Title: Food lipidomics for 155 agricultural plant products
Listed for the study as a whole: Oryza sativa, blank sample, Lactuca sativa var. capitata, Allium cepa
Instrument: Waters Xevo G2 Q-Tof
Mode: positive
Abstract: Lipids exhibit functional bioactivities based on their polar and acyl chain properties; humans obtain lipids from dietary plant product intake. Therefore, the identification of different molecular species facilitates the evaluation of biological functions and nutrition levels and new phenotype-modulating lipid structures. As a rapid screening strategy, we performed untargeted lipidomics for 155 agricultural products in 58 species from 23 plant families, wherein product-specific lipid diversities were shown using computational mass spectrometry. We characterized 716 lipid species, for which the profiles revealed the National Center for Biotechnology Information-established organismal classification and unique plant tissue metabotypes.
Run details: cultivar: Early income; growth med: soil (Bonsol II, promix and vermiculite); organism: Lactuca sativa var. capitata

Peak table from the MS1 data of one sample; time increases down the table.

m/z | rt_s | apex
413.321 | 455 | 6.2e2
443.369 | 455 | 5.1e2
643.436 | 455 | 4.7e2
457.391 | 455 | 3.9e2
255.213 | 455 | 3.5e2
758.568 | 456 | 1.5e3
177.164 | 456 | 1.3e3
583.452 | 456 | 1.2e3
625.428 | 456 | 1.1e3
655.634 | 456 | 9.3e2
716.521 | 456 | 8.4e2
597.429 | 456 | 7.5e2
891.048 | 456 | 6.9e2
243.211 | 456 | 6.5e2
995.852 | 456 | 5.3e2
167.034 | 456 | 5.2e2
764.632 | 456 | 5.1e2
596.449 | 456 | 4.9e2
137.127 | 456 | 4.5e2
536.369 | 458 | 9.5e2
629.583 | 458 | 6.6e2
540.446 | 458 | 5.1e2
764.644 | 459 | 9.2e2
889.550 | 459 | 8.2e2
1008.860 | 459 | 5.5e2
656.626 | 459 | 3.6e2
909.769 | 460 | 1.5e3
712.473 | 460 | 9.4e2
871.742 | 460 | 8.9e2
911.794 | 460 | 7.8e2
898.547 | 460 | 3.0e2
188.958 | 462 | 8.6e2
444.373 | 462 | 8.1e2
898.744 | 462 | 6.9e2
895.556 | 462 | 5.8e2
818.732 | 462 | 4.8e2
908.540 | 463 | 5.1e2
125.105 | 463 | 4.9e2
1026.871 | 463 | 4.8e2
781.560 | 463 | 3.6e2
695.476 | 463 | 3.3e2
858.745 | 465 | 5.4e2
894.542 | 466 | 9.6e2
819.728 | 466 | 4.8e2
1468.007 | 466 | 3.4e2
536.361 | 466 | 3.2e2
882.753 | 466 | 1.4e3
781.709 | 466 | 6.4e2
759.559 | 466 | 5.6e2
1160.933 | 466 | 4.6e2
199.167 | 466 | 3.6e2
920.776 | 468 | 1.4e3
846.761 | 469 | 1.2e3
707.646 | 469 | 7.6e2
599.484 | 469 | 6.2e2
691.522 | 469 | 5.0e2
539.467 | 469 | 3.2e2
151.077 | 470 | 1.6e3
931.830 | 470 | 1.2e3
712.503 | 470 | 8.8e2
259.242 | 470 | 8.0e2
177.163 | 470 | 7.1e2
769.731 | 470 | 6.4e2
885.762 | 470 | 5.4e2
149.132 | 470 | 4.1e2
787.584 | 472 | 1.5e3
712.491 | 472 | 1.1e3
767.554 | 472 | 9.2e2
807.723 | 472 | 8.8e2
782.710 | 472 | 4.6e2
758.588 | 472 | 4.5e2
808.548 | 472 | 3.4e2
111.092 | 472 | 3.2e2
1022.877 | 473 | 1.2e3
575.512 | 473 | 4.8e2
873.554 | 473 | 4.2e2
899.559 | 473 | 4.0e2
1036.868 | 475 | 1.6e3
1000.848 | 475 | 7.3e2
658.625 | 475 | 4.8e2
909.544 | 475 | 3.4e2
986.843 | 476 | 1.3e3
884.775 | 476 | 1.2e3
956.828 | 476 | 9.8e2
908.525 | 476 | 4.4e2
1036.885 | 477 | 1.3e3
1027.883 | 477 | 5.8e2
1022.897 | 477 | 5.0e2
697.479 | 477 | 3.9e2
689.488 | 477 | 3.7e2
971.816 | 478 | 9.2e2
391.287 | 478 | 8.3e2
758.559 | 478 | 7.5e2
949.786 | 478 | 6.4e2
1026.901 | 478 | 6.1e2
829.718 | 478 | 5.7e2
985.662 | 478 | 5.6e2
898.555 | 478 | 4.8e2
890.037 | 478 | 4.5e2
710.483 | 478 | 4.3e2
830.707 | 478 | 3.6e2
919.719 | 478 | 3.6e2
917.701 | 480 | 1.4e3
538.451 | 480 | 1.3e3
910.793 | 480 | 1.3e3
535.421 | 480 | 7.7e2
190.961 | 480 | 6.3e2
713.506 | 480 | 4.0e2
984.824 | 480 | 7.8e2
617.633 | 480 | 3.9e2
149.025 | 481 | 6.7e2
832.734 | 481 | 5.8e2
634.656 | 481 | 4.7e2
714.491 | 482 | 1.1e3
617.606 | 482 | 7.8e2
690.525 | 482 | 7.5e2
782.576 | 482 | 5.6e2
634.643 | 482 | 4.8e2
658.617 | 483 | 1.4e3
783.734 | 483 | 6.6e2
535.431 | 483 | 5.3e2
1036.848 | 484 | 8.8e2
784.574 | 484 | 3.9e2
782.730 | 484 | 7.2e2
538.441 | 484 | 6.8e2
691.504 | 484 | 4.7e2
899.562 | 484 | 3.5e2
895.550 | 485 | 3.0e2
695.461 | 486 | 6.9e2
783.575 | 486 | 4.5e2
766.671 | 486 | 3.7e2
809.546 | 486 | 3.4e2
690.499 | 486 | 1.1e3
893.534 | 486 | 7.9e2
925.789 | 486 | 6.2e2
673.483 | 486 | 5.7e2
821.736 | 486 | 8.0e2
715.518 | 486 | 7.7e2
756.561 | 486 | 6.3e2
782.717 | 486 | 6.1e2
884.771 | 486 | 1.2e3
966.830 | 486 | 3.4e2
1071.370 | 486 | 3.0e2
848.764 | 487 | 8.1e2
605.616 | 487 | 7.6e2
149.927 | 487 | 4.1e2
1069.345 | 487 | 4.1e2
409.385 | 487 | 1.1e3
587.583 | 487 | 8.3e2
759.573 | 487 | 4.9e2
994.853 | 487 | 4.4e2
850.778 | 487 | 4.0e2
1022.903 | 487 | 8.7e2
190.960 | 487 | 7.1e2
766.662 | 487 | 5.2e2
167.032 | 487 | 3.5e2
149.022 | 487 | 6.4e2
772.702 | 487 | 6.1e2
665.678 | 487 | 3.0e2
1023.878 | 488 | 1.1e3
808.740 | 488 | 1.1e3
885.773 | 488 | 8.7e2
794.717 | 488 | 4.4e2
279.158 | 488 | 4.0e2
690.507 | 488 | 1.3e3
708.662 | 488 | 9.3e2
771.520 | 488 | 8.4e2
780.552 | 488 | 5.7e2
1037.885 | 488 | 3.7e2
822.738 | 488 | 3.1e2
891.042 | 488 | 3.1e2
926.808 | 488 | 5.7e2
884.787 | 488 | 5.4e2
1070.356 | 488 | 5.3e2
895.565 | 488 | 4.3e2
887.556 | 488 | 3.4e2
183.154 | 488 | 3.2e2
773.534 | 489 | 5.8e2
766.645 | 489 | 5.4e2
773.697 | 489 | 5.1e2
724.681 | 489 | 4.5e2
809.734 | 489 | 7.0e2
797.713 | 489 | 4.6e2
673.477 | 489 | 4.3e2
956.819 | 489 | 3.7e2
1022.868 | 489 | 1.4e3
889.539 | 489 | 6.2e2
708.647 | 489 | 5.7e2
910.799 | 489 | 4.2e2
719.456 | 489 | 4.1e2
535.438 | 489 | 4.1e2
1036.850 | 489 | 3.2e2
924.793 | 489 | 7.1e2
908.521 | 489 | 3.7e2
958.841 | 490 | 5.8e2
873.576 | 490 | 5.4e2
894.538 | 490 | 5.1e2
760.586 | 490 | 4.5e2
709.665 | 490 | 4.4e2
907.535 | 490 | 4.2e2
